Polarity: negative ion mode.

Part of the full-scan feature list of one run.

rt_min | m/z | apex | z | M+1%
17.24 | 528.458 | 1.3e1 | - | -
17.24 | 701.497 | 1.2e1 | - | -
17.24 | 486.292 | 1.2e1 | - | -
17.25 | 527.441 | 2.5e1 | - | -
17.25 | 695.541 | 2.0e1 | - | -
17.25 | 672.541 | 1.3e1 | - | -
17.27 | 473.272 | 1.7e1 | - | -
17.27 | 160.922 | 8.1e0 | - | -
17.28 | 453.364 | 2.2e1 | - | -
17.28 | 339.199 | 1.3e1 | - | -
17.28 | 132.995 | 1.0e1 | - | -
17.28 | 759.607 | 3.2e1 | - | -
17.28 | 114.937 | 1.3e1 | - | -
17.28 | 889.679 | 7.1e0 | - | -
17.29 | 201.859 | 3.8e1 | - | -
17.29 | 681.521 | 3.2e1 | - | -
17.29 | 700.496 | 2.7e1 | - | -
17.30 | 218.822 | 3.3e1 | - | -
17.30 | 197.860 | 1.0e1 | - | -
17.30 | 113.991 | 5.1e0 | - | -
17.31 | 102.935 | 1.2e1 | - | -
17.31 | 145.926 | 1.1e1 | - | -
17.33 | 118.900 | 3.7e1 | - | -
17.33 | 232.834 | 9.1e0 | - | -
17.34 | 713.164 | 2.8e1 | - | -
17.34 | 150.890 | 1.2e1 | - | -
17.34 | 916.652 | 9.6e0 | - | -
17.34 | 339.199 | 1.8e1 | - | -
17.34 | 182.992 | 1.6e1 | - | -
17.34 | 682.552 | 1.4e1 | - | -
17.34 | 326.188 | 6.1e0 | - | -
17.35 | 705.503 | 1.0e1 | - | -
17.35 | 138.016 | 5.1e0 | - | -
17.36 | 135.896 | 3.8e1 | - | -
17.36 | 713.505 | 1.7e1 | - | -
17.36 | 137.892 | 1.2e1 | - | -
17.36 | 720.530 | 5.1e0 | - | -
17.37 | 807.627 | 3.9e1 | - | -
17.37 | 681.522 | 3.8e1 | - | -
17.38 | 406.269 | 3.9e1 | - | -
17.38 | 132.869 | 1.8e1 | - | -
17.38 | 168.987 | 6.8e0 | - | -
17.39 | 797.557 | 4.0e1 | - | -
17.39 | 655.488 | 1.7e1 | - | -
17.39 | 425.112 | 9.1e0 | - | -
17.39 | 176.845 | 8.1e0 | - | -
17.39 | 1119.841 | 6.1e0 | - | -
17.39 | 797.538 | 3.3e1 | - | -
17.39 | 118.905 | 3.1e1 | - | -
17.39 | 925.224 | 3.0e1 | - | -
17.39 | 184.865 | 1.7e1 | - | -
17.39 | 789.228 | 9.1e0 | - | -
17.39 | 119.904 | 4.1e0 | - | -
17.40 | 692.547 | 1.2e1 | - | -
17.40 | 160.914 | 9.1e0 | - | -
17.40 | 302.808 | 9.1e0 | - | -
17.40 | 1002.238 | 6.1e0 | - | -
17.41 | 698.510 | 3.9e1 | - | -
17.41 | 691.530 | 2.9e1 | - | -
17.41 | 407.260 | 1.7e1 | - | -
17.41 | 293.184 | 1.2e1 | - | -
17.41 | 725.483 | 8.1e0 | - | -
17.42 | 901.652 | 1.6e1 | - | -
17.42 | 713.179 | 1.5e1 | - | -
17.43 | 669.503 | 3.2e1 | - | -
17.44 | 160.843 | 1.2e1 | - | -
17.44 | 162.841 | 1.0e1 | - | -
17.45 | 916.674 | 2.0e1 | - | -
17.45 | 713.189 | 1.8e1 | - | -
17.45 | 581.502 | 5.3e0 | - | -
17.46 | 132.901 | 2.7e1 | - | -
17.46 | 797.575 | 1.4e1 | - | -
17.46 | 197.857 | 8.1e0 | - | -
17.46 | 249.156 | 6.1e0 | - | -
17.46 | 547.372 | 5.1e0 | - | -
17.47 | 479.347 | 2.1e1 | - | -
17.47 | 760.623 | 2.0e1 | - | -
17.47 | 886.678 | 1.5e1 | - | -
17.47 | 727.502 | 1.3e1 | - | -
17.48 | 709.563 | 1.0e1 | - | -
17.50 | 485.284 | 4.1e1 | - | -
17.50 | 219.825 | 1.5e1 | - | -
17.50 | 263.163 | 2.8e1 | - | -
17.50 | 902.703 | 6.6e0 | - | -
17.51 | 713.176 | 2.8e1 | - | -
17.51 | 741.529 | 1.4e1 | - | -
17.51 | 625.471 | 9.1e0 | - | -
17.52 | 236.818 | 2.6e1 | - | -
17.53 | 573.428 | 1.5e1 | - | -
17.53 | 714.523 | 1.4e1 | - | -
17.53 | 150.890 | 1.4e1 | - | -
17.53 | 573.188 | 1.1e1 | - | -
17.53 | 102.936 | 1.0e1 | - | -
17.53 | 162.838 | 1.0e1 | - | -
17.54 | 763.575 | 2.0e1 | - | -
17.54 | 452.331 | 1.8e1 | - | -
17.54 | 887.684 | 1.6e1 | - | -
17.54 | 160.844 | 1.2e1 | - | -
17.55 | 293.185 | 1.5e1 | - | -
17.56 | 118.900 | 2.4e1 | - | -
17.56 | 795.601 | 2.1e1 | - | -
17.56 | 886.663 | 1.7e1 | - | -
17.56 | 185.866 | 5.1e0 | - | -
17.56 | 695.544 | 3.4e1 | - | -
17.57 | 925.233 | 2.4e1 | - | -
17.57 | 102.932 | 1.8e1 | - | -
17.57 | 919.671 | 9.1e0 | - | -
17.59 | 759.618 | 3.1e1 | 1 | 51
17.59 | 467.327 | 3.0e1 | - | -
17.59 | 213.825 | 1.3e1 | - | -
17.59 | 493.363 | 1.0e1 | - | -
17.60 | 339.201 | 2.1e1 | - | -
17.60 | 118.927 | 1.4e1 | - | -
17.61 | 312.729 | 3.1e1 | - | -
17.61 | 887.648 | 1.9e1 | - | -
17.61 | 685.510 | 3.4e1 | - | -
17.61 | 221.805 | 3.4e1 | - | -
17.61 | 325.189 | 2.2e1 | - | -
17.61 | 916.650 | 1.5e1 | - | -
17.61 | 349.216 | 1.4e1 | - | -
17.61 | 762.607 | 5.8e0 | - | -
17.62 | 125.929 | 2.7e1 | - | -
17.62 | 705.491 | 1.1e1 | - | -
17.62 | 102.939 | 1.0e1 | - | -
17.62 | 637.158 | 6.3e0 | - | -
17.63 | 530.434 | 2.1e1 | - | -
17.63 | 127.896 | 1.1e1 | - | -
17.63 | 811.196 | 6.1e0 | - | -
17.64 | 859.572 | 1.2e1 | - | -
17.65 | 926.250 | 1.3e1 | - | -
17.66 | 135.895 | 3.0e1 | - | -
17.66 | 714.184 | 1.4e1 | - | -
17.66 | 714.531 | 1.3e1 | - | -
17.66 | 793.628 | 9.2e0 | - | -
17.66 | 767.507 | 7.6e0 | - | -
17.66 | 807.630 | 3.5e1 | - | -
17.66 | 160.924 | 8.4e0 | - | -
17.68 | 223.805 | 3.1e1 | - | -
17.68 | 198.833 | 1.8e1 | - | -
17.68 | 796.603 | 1.7e1 | - | -
17.68 | 138.895 | 1.2e1 | - | -
17.68 | 296.803 | 8.4e0 | - | -
17.68 | 769.451 | 7.1e0 | - | -
17.69 | 917.667 | 1.6e1 | - | -
17.70 | 720.466 | 2.7e1 | - | -
17.71 | 150.888 | 1.2e1 | - | -
17.71 | 693.515 | 8.1e0 | - | -
17.71 | 152.032 | 5.1e0 | - | -
17.72 | 201.857 | 1.9e1 | - | -
17.72 | 234.820 | 1.1e1 | - | -
17.72 | 126.932 | 6.1e0 | - | -
17.72 | 759.602 | 2.9e1 | - | -
17.72 | 691.537 | 2.8e1 | - | -
17.72 | 118.901 | 2.7e1 | - | -
17.73 | 723.563 | 2.5e1 | - | -
17.73 | 572.433 | 2.4e1 | - | -
17.73 | 339.205 | 1.6e1 | - | -
17.73 | 529.436 | 1.4e1 | - | -
17.73 | 139.946 | 1.2e1 | - | -
17.73 | 239.069 | 1.1e1 | - | -
17.74 | 613.431 | 3.9e1 | 1 | 60
17.74 | 485.289 | 3.7e1 | - | -
17.74 | 132.870 | 3.5e1 | - | -
17.74 | 902.685 | 1.6e1 | - | -
17.74 | 198.838 | 1.3e1 | - | -
17.75 | 482.339 | 1.2e1 | - | -
17.75 | 118.923 | 1.0e1 | - | -
17.76 | 713.180 | 1.9e1 | - | -
17.76 | 160.919 | 8.2e0 | - | -
17.77 | 493.351 | 1.0e1 | - | -
17.77 | 265.149 | 9.1e0 | - | -
17.86 | 190.832 | 2.6e1 | - | -
17.87 | 242.802 | 3.0e1 | - | -
17.88 | 161.853 | 3.9e1 | - | -
17.91 | 206.826 | 3.8e1 | - | -
17.91 | 289.796 | 3.5e1 | - | -
17.91 | 400.728 | 1.6e1 | - | -
17.92 | 112.985 | 3.3e1 | - | -
17.92 | 689.606 | 2.5e1 | - | -
17.92 | 728.542 | 1.8e1 | - | -
17.92 | 507.652 | 1.7e1 | - | -
17.92 | 157.930 | 1.4e1 | - | -
17.94 | 134.874 | 3.8e1 | - | -
17.94 | 252.834 | 3.8e1 | - | -
17.94 | 135.903 | 3.4e1 | - | -
17.94 | 138.872 | 3.0e1 | - | -
17.94 | 527.679 | 3.4e1 | - | -
17.94 | 178.867 | 1.9e1 | - | -
17.94 | 378.785 | 1.9e1 | - | -
17.94 | 183.013 | 1.7e1 | - | -
17.94 | 274.863 | 1.2e1 | - | -
17.95 | 136.873 | 4.1e1 | - | -
17.95 | 342.823 | 2.9e1 | - | -
17.95 | 704.591 | 2.0e1 | - | -
17.96 | 679.615 | 2.6e1 | - | -
17.96 | 576.688 | 1.8e1 | - | -
17.96 | 639.634 | 1.8e1 | - | -
17.96 | 215.869 | 1.5e1 | - | -
17.97 | 673.624 | 2.3e1 | - | -
17.97 | 422.792 | 2.2e1 | - | -
